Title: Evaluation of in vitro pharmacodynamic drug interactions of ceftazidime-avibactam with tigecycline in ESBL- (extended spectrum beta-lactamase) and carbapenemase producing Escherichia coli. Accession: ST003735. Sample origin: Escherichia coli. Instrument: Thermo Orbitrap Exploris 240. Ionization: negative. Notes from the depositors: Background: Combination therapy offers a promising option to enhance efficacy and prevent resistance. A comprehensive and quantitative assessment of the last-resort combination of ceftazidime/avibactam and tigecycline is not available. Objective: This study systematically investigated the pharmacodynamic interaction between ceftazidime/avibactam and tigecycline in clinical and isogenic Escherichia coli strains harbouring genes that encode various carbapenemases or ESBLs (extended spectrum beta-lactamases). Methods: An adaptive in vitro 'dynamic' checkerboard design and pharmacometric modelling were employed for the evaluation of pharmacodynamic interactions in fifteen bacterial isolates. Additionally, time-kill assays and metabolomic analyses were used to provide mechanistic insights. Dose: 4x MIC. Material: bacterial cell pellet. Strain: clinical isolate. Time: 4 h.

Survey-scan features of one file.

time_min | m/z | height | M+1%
15.07 | 222.9681 | 7.4e4 | -
15.08 | 133.9919 | 1.1e5 | -
15.09 | 66.1855 | 1.0e6 | -
15.09 | 66.2412 | 3.4e5 | -
15.09 | 112.9374 | 3.1e5 | -
15.09 | 329.1527 | 7.1e4 | -
15.10 | 73.0295 | 5.1e5 | -
15.10 | 179.0383 | 1.8e5 | -
15.11 | 636.6229 | 2.9e5 | 28
15.11 | 626.1335 | 2.8e5 | 45
15.11 | 633.6186 | 1.3e5 | -
15.11 | 655.6421 | 8.8e4 | -
15.11 | 78.9591 | 8.6e4 | -
15.12 | 134.8948 | 6.2e5 | -
15.12 | 628.6360 | 2.3e5 | 50
15.12 | 136.8918 | 2.1e5 | -
15.12 | 158.9393 | 1.5e5 | -
15.12 | 644.6096 | 1.5e5 | 25
15.12 | 111.0089 | 1.0e5 | -
15.12 | 235.9917 | 8.0e4 | -
15.12 | 265.1480 | 7.3e4 | -
15.13 | 191.0199 | 1.7e6 | 7
15.13 | 184.9858 | 6.6e5 | -
15.13 | 205.0354 | 5.7e5 | 6
15.13 | 66.2412 | 5.6e5 | -
15.13 | 236.9880 | 2.8e5 | -
15.13 | 179.0383 | 2.0e5 | -
15.13 | 244.9525 | 1.0e5 | -
15.13 | 645.6259 | 9.6e4 | 83
15.14 | 66.1855 | 1.2e6 | -
15.14 | 614.6408 | 9.7e5 | 53
15.14 | 637.1245 | 1.5e5 | -
15.14 | 226.9420 | 1.3e5 | -
15.14 | 644.6506 | 1.1e5 | -
15.14 | 596.1332 | 7.8e4 | -
15.14 | 87.0088 | 7.6e4 | -
15.14 | 67.4067 | 7.3e4 | -
15.15 | 134.8948 | 6.2e5 | -
15.15 | 625.6319 | 5.3e5 | -
15.15 | 617.6451 | 5.3e5 | 53
15.15 | 166.9752 | 8.9e4 | -
15.15 | 634.1200 | 7.8e4 | 61
15.15 | 135.8949 | 7.1e4 | -
15.16 | 306.0766 | 3.1e5 | -
15.16 | 647.6140 | 7.7e4 | 65
15.16 | 616.1436 | 7.1e4 | -
15.16 | 645.1110 | 7.0e4 | -
15.17 | 89.0245 | 4.0e5 | -
15.17 | 129.0194 | 2.5e5 | 10
15.17 | 173.0093 | 1.3e5 | -
15.17 | 85.0295 | 1.1e5 | -
15.18 | 73.0295 | 4.6e5 | -
15.20 | 845.7253 | 7.1e4 | -
15.21 | 844.7225 | 2.2e5 | 63
15.22 | 116.9287 | 4.9e5 | -
15.24 | 61.0181 | 1.9e6 | -
15.24 | 65.0146 | 2.3e5 | -
15.25 | 172.9581 | 5.3e5 | -
15.25 | 89.0245 | 3.4e5 | -
15.26 | 73.0296 | 4.5e5 | -
15.28 | 146.9661 | 5.1e5 | -
15.29 | 65.0146 | 2.2e5 | -
15.30 | 61.0181 | 1.9e6 | -
15.33 | 172.9581 | 5.4e5 | -
15.36 | 604.6417 | 8.3e4 | 54
15.38 | 141.0171 | 1.8e6 | -
15.39 | 106.0412 | 2.6e5 | -
15.44 | 603.6610 | 7.4e4 | 16
15.45 | 438.5845 | 1.6e5 | 30
15.46 | 73.0295 | 4.7e5 | -
15.46 | 240.8710 | 2.3e5 | -
15.46 | 156.8950 | 1.1e5 | -
15.46 | 239.8716 | 8.9e4 | -
15.46 | 236.8707 | 8.6e4 | -
15.47 | 238.8703 | 1.7e5 | -
15.47 | 237.8713 | 1.6e5 | -
15.47 | 234.8723 | 1.6e5 | -
15.47 | 160.8929 | 1.2e5 | -
15.47 | 242.8729 | 9.2e4 | -
15.47 | 164.8957 | 7.2e4 | -
15.48 | 162.8936 | 1.9e5 | -
15.48 | 159.8941 | 1.0e5 | -
15.50 | 134.8948 | 2.9e5 | -
15.51 | 73.0296 | 4.4e5 | -
15.51 | 346.0272 | 6.9e4 | -
15.56 | 89.0245 | 3.7e5 | -
15.57 | 141.0171 | 1.8e6 | -
15.58 | 172.9581 | 6.0e5 | -
15.58 | 134.8950 | 2.6e5 | -
15.60 | 382.5511 | 3.1e5 | -
15.60 | 481.9776 | 1.4e5 | 9
15.62 | 141.0171 | 1.7e6 | -
15.63 | 383.0529 | 8.1e4 | -
15.64 | 73.0296 | 4.5e5 | -
15.72 | 172.9581 | 5.8e5 | -
15.72 | 89.0245 | 3.9e5 | -
15.73 | 194.9060 | 1.6e6 | -
15.73 | 432.5590 | 4.7e5 | 36
15.73 | 134.8949 | 2.4e5 | -
15.75 | 141.0171 | 1.8e6 | -
